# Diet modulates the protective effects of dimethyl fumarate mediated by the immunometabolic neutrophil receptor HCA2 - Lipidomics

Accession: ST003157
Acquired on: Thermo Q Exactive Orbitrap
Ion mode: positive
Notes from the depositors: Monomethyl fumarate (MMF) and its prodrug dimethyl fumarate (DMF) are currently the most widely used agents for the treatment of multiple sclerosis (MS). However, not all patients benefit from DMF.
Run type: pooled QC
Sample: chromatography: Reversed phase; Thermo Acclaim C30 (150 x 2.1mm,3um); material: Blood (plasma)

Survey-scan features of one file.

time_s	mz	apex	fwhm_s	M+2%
76	578.658	5.2e6	12	-
76	608.344	4.7e6	8	-
76	741.384	4.2e6	10	-
76	732.408	4.2e6	7	-
76	851.485	4.2e6	14	-
76	584.853	3.0e6	20	-
76	736.426	2.6e6	17	-
77	1391.727	1.2e7	11	44
77	1259.649	1.2e7	8	-
77	1347.701	1.1e7	11	-
77	941.513	1.1e7	8	-
77	1287.702	1.1e7	11	-
77	1215.623	1.1e7	8	-
77	1155.626	1.0e7	11	-
77	1243.676	1.0e7	12	-
77	1199.650	1.0e7	12	-
77	1419.780	9.9e6	11	-
77	671.320	9.6e6	8	-
77	971.512	9.6e6	16	-
77	1479.780	9.6e6	8	-
77	935.975	9.6e6	8	-
77	1375.755	9.3e6	11	-
77	641.821	8.9e6	10	-
77	1303.677	8.6e6	11	-
77	1331.729	8.4e6	12	51
77	1463.806	8.4e6	12	-
77	1435.752	8.2e6	11	70
77	1523.806	7.7e6	10	-
77	660.855	7.2e6	12	-
77	1507.830	6.4e6	12	-
77	608.842	6.2e6	8	-
77	858.972	6.2e6	16	-
77	964.029	6.0e6	10	-
77	880.985	5.8e6	16	-
77	1567.829	5.8e6	11	-
77	829.433	4.9e6	11	-
77	872.997	4.8e6	14	-
77	1016.042	4.8e6	10	-
77	1551.855	4.6e6	14	-
77	895.011	4.5e6	9	-
77	801.382	4.2e6	8	-
77	898.993	3.8e6	10	-
77	757.355	3.6e6	11	-
77	1595.883	3.4e6	14	-
77	1083.547	3.3e6	11	-
77	549.308	3.2e6	14	-
77	629.309	3.1e6	14	-
77	1655.878	3.0e6	12	-
77	616.830	2.1e6	12	-
80	1171.599	9.7e6	11	-
80	682.868	8.6e6	12	-
80	836.959	6.8e6	12	-
80	1127.574	5.3e6	11	-
80	305.154	3.8e6	12	-
85	337.059	2.9e6	8	-
85	1062.620	1.8e6	8	-
88	331.042	5.2e6	11	-
88	293.096	4.1e6	13	-
88	533.321	3.0e6	9	-
88	462.263	2.6e6	9	-
88	498.285	2.2e6	9	-
88	480.274	2.1e6	9	-
88	266.170	9.7e5	9	-
91	495.149	1.3e6	10	-
91	302.017	9.1e5	27	-
91	387.271	8.3e5	10	-
91	497.146	5.7e5	11	-
91	623.131	5.3e5	11	-
91	472.188	4.5e5	8	-
91	600.206	4.4e5	10	-
91	909.073	4.4e5	10	-
94	427.263	7.4e6	14	-
94	504.168	6.6e6	10	31
94	490.193	3.0e6	11	63
94	443.237	2.2e6	11	-
94	321.240	1.3e6	8	-
94	467.269	1.3e6	11	16
94	250.176	1.2e6	10	-
94	346.007	9.7e5	21	-
94	369.260	9.3e5	10	-
94	279.091	8.2e5	8	-
94	842.533	8.2e5	8	-
94	295.224	7.1e5	15	-
94	511.123	6.7e5	8	-
94	350.147	6.7e5	8	-
94	887.061	6.5e5	14	-
94	771.481	4.4e5	15	-
94	412.243	4.2e5	7	-
94	754.983	4.1e5	8	-
94	456.328	3.8e5	8	-
94	781.331	3.6e5	7	-
94	626.401	3.4e5	8	-
94	277.214	3.3e5	17	-
94	513.120	3.3e5	8	-
94	821.525	3.2e5	15	-
94	531.126	3.1e5	13	-
94	500.175	2.4e5	8	-
96	512.331	2.5e6	11	-
96	501.286	1.9e6	11	-
96	302.148	1.8e6	11	-
